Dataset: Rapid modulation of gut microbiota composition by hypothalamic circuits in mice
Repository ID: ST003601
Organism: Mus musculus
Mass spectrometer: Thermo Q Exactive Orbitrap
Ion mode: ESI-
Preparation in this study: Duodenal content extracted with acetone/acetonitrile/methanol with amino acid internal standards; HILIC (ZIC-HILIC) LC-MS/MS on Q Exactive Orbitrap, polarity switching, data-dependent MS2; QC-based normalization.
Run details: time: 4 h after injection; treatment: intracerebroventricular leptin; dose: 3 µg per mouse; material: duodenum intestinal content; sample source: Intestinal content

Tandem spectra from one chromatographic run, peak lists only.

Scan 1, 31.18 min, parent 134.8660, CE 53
65.015 20
66.010 8
92.026 30
99.927 17
134.867 100

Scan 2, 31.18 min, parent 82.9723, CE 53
50.370 99
50.675 100
56.145 89
57.394 88

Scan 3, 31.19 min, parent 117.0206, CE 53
73.030 65
92.984 12
99.010 14
99.927 100

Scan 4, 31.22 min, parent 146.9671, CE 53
61.988 100

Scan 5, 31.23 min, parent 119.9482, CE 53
61.988 100

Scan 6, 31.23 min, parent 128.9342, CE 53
54.625 9
63.180 8
73.440 7
84.944 100
91.990 9
94.547 9
95.696 9
97.375 9
97.718 7
99.465 8
112.241 9
123.928 10

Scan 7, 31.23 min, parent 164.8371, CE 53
51.719 17
61.989 57
62.381 16
85.394 17
105.638 18
116.071 21
133.598 24
154.302 19
164.838 100

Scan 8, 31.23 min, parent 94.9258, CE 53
63.436 41
64.495 50
71.617 43
73.532 42
75.941 49
91.990 69
94.926 100

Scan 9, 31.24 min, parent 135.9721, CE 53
61.988 100
68.671 5
71.834 5
72.472 5
73.116 5
105.236 5
111.360 6
135.973 18

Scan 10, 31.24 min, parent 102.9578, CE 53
61.988 100
63.390 42
66.642 40
92.248 49

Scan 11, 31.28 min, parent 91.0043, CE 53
68.230 82
76.127 100
77.144 90

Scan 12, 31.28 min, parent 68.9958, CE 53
64.038 100

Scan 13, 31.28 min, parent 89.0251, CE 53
51.110 10
57.570 8
63.024 9
68.413 9
87.471 9
89.025 100

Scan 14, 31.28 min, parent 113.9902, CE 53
68.996 100
69.999 90
76.502 33
81.447 37

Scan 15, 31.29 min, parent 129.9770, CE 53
61.988 100
64.685 8
66.411 7
66.716 7
91.990 10
122.437 8

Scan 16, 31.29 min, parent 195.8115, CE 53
60.921 23
61.988 48
66.064 24
91.989 32
120.027 27
160.844 100
195.812 31

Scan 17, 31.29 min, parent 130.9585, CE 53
51.162 92
51.774 75
78.803 83
91.991 100

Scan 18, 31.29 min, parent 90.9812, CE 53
50.348 73
51.876 75
54.738 81
58.927 90
60.336 92
68.368 100
77.922 86

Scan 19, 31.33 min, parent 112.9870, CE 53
68.996 100

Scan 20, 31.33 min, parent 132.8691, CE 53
68.996 100
71.014 30
82.103 6
91.992 7
92.990 6
112.987 22
115.005 33
132.869 67

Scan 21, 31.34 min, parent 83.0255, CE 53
53.744 6
56.415 5
73.515 6
83.026 100

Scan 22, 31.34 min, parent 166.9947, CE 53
57.190 12
61.072 13
68.996 100
89.560 12
89.576 13
91.127 15
106.743 13
108.707 15
145.243 15

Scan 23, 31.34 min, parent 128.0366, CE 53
51.259 20
84.528 30
91.991 35
100.551 30
118.089 29
128.037 100

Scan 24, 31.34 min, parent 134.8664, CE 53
65.015 10
83.976 6
91.989 10
91.994 12
92.027 24
99.927 9
134.867 100

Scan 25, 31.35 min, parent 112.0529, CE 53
68.996 31
83.947 22
91.990 30
112.053 100

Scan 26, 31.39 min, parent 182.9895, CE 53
68.996 100
112.987 27

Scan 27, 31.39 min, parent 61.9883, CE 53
61.988 100

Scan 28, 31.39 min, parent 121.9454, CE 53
61.988 100

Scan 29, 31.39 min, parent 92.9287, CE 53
64.007 32
65.015 100
65.998 36
92.929 68

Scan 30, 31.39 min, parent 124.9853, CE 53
61.988 100
91.989 4
96.961 11

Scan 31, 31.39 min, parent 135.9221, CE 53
61.988 100
65.014 5
67.281 4
76.340 4
90.335 5
122.327 5
125.823 5

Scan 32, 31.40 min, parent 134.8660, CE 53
50.077 6
65.015 25
91.989 11
92.026 42
134.867 100

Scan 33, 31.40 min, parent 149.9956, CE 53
50.416 88
78.391 84
92.682 100

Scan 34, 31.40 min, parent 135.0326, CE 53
65.015 41
72.942 25
92.026 80
99.921 23
99.927 54
135.033 100

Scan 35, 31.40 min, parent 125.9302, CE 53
52.698 29
52.889 34
58.794 27
63.148 29
63.671 25
65.347 25
65.999 28
91.992 32
125.930 100

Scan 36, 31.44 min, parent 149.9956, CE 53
91.992 18
102.859 14
106.006 53
149.996 100

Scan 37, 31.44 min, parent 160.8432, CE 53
69.044 3
75.070 4
91.989 7
91.994 6
136.057 4
139.891 5
160.843 100

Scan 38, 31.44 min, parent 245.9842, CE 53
61.988 100

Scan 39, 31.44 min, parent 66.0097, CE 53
66.010 100

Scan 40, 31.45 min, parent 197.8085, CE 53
61.988 100
63.014 18
68.996 23
85.039 14
91.990 35
162.841 50
197.809 21

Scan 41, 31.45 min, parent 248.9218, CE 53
61.988 33
91.990 29
99.927 100
111.903 20
148.038 18
193.242 21

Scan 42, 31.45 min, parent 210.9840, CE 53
68.996 41
83.026 53
91.992 100
126.970 40
158.972 42

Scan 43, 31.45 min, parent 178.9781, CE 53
50.189 16
60.632 17
67.417 17
84.991 100
91.990 31
101.727 19
133.810 22
166.400 21

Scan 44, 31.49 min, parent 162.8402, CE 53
61.988 100
91.992 5
162.840 41

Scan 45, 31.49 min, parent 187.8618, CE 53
61.988 100
91.992 5
141.870 53
159.880 36
187.862 7

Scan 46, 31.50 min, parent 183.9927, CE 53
68.996 100
69.999 51
91.989 4
112.987 11
113.991 22

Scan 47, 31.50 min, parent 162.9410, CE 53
61.988 100
91.993 4

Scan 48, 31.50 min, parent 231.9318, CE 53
61.988 100
91.989 6
91.993 6
99.927 14

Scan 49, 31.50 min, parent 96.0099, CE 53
50.003 34
68.014 100
91.990 17
91.995 14
96.010 29

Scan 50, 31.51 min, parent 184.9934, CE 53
56.927 10
68.996 100
71.362 11
91.992 23

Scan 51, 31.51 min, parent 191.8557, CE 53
61.988 100
67.972 15
84.944 15
86.027 16
91.991 51
105.865 15
110.940 18
145.865 22

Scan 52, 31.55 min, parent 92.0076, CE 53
67.706 98
85.367 100

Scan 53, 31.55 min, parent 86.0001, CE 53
61.643 4
69.249 4
70.280 4
70.738 4
72.159 4
77.873 4
79.588 4
86.000 100

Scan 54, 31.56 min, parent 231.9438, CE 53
61.988 100
91.991 6
99.927 19
138.986 4

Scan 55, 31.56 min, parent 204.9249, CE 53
55.445 6
61.988 100
79.199 7
91.930 8

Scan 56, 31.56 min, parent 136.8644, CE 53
52.065 18
65.999 28
91.989 24
136.864 100

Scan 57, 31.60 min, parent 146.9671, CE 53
61.988 100

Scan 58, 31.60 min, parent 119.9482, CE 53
61.988 100

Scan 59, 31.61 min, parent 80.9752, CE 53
60.264 77
65.051 100

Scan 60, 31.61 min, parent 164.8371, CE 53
52.223 18
56.148 19
61.989 71
63.760 21
64.071 18
74.355 22
76.343 20
114.349 19
164.838 100

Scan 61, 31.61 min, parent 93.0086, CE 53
65.015 80
65.999 34
93.010 100

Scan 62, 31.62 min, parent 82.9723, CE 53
61.289 81
62.387 100
70.362 90
73.699 96
74.932 93

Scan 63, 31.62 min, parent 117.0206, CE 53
73.030 79
90.010 13
99.927 100
117.021 28

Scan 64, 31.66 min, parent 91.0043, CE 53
52.735 100
53.846 74
59.527 87
61.785 94
67.184 91

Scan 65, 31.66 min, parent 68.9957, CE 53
50.898 85
52.427 99
52.597 77
54.131 100

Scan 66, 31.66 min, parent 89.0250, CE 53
57.292 8
59.914 10
69.484 8
72.851 10
76.326 10
89.025 100

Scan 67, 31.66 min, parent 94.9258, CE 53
71.056 45
76.062 60
91.991 84
94.926 100

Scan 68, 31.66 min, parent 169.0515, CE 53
50.445 44
51.421 39
54.623 61
58.213 41
82.085 48
83.014 54
91.990 100
110.409 54
111.536 57
155.313 59

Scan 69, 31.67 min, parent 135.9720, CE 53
54.976 5
61.988 100
65.948 5
91.992 18
135.973 23

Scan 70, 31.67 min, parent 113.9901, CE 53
52.918 27
68.996 89
69.999 100
84.060 34

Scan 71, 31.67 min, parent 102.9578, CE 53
52.139 33
54.879 31
59.014 36
61.988 100
63.782 29
71.012 40

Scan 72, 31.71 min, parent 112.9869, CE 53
68.996 100

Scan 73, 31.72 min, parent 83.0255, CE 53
52.786 6
57.167 6
58.272 6
69.086 5
70.193 6
72.587 6
80.652 7
80.864 7
83.026 100

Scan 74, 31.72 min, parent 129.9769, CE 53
61.988 100
69.993 9
91.992 10
99.876 9
114.029 10

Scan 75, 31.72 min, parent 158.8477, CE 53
50.579 91
53.222 82
71.396 83
76.078 92
78.411 89
99.155 100
104.380 100
109.961 88

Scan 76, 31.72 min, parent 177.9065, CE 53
61.988 100
91.990 23
139.178 18
146.143 21

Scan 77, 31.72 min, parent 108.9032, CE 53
57.487 88
60.808 91
62.201 87
63.517 100
105.217 99

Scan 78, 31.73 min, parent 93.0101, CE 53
53.050 13
64.007 21
65.015 98
65.999 30
93.010 100

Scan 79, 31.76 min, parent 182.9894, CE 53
68.996 100
112.987 28

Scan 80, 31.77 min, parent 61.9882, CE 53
61.988 100

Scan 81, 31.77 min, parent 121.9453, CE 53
61.988 100

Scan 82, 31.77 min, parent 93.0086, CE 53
64.007 32
64.096 19
65.014 100
65.999 30
93.010 100

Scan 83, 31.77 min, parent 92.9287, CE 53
54.065 14
64.007 34
65.014 100
65.999 33
69.910 14
91.065 15
92.929 51

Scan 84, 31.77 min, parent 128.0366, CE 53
91.992 37
128.037 100

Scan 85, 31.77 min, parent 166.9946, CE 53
63.372 14
68.996 100
77.446 15
86.710 13
91.991 31
132.158 16
138.393 14

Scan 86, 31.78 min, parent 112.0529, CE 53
54.940 24
67.038 20
68.996 38
112.053 100

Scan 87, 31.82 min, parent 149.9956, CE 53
52.134 10
76.170 12
76.825 11
84.163 13
104.037 13
106.006 25
108.623 11
128.360 12
149.996 100

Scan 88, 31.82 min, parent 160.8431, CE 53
74.079 4
91.992 9
129.909 5
160.844 100

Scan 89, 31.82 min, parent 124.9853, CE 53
61.988 100
96.961 12

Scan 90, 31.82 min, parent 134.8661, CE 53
65.015 22
76.884 9
92.026 38
99.927 11
134.867 100

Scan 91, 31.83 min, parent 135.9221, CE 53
54.597 4
55.951 4
61.988 100
73.177 4
73.401 4
80.145 5
115.540 5
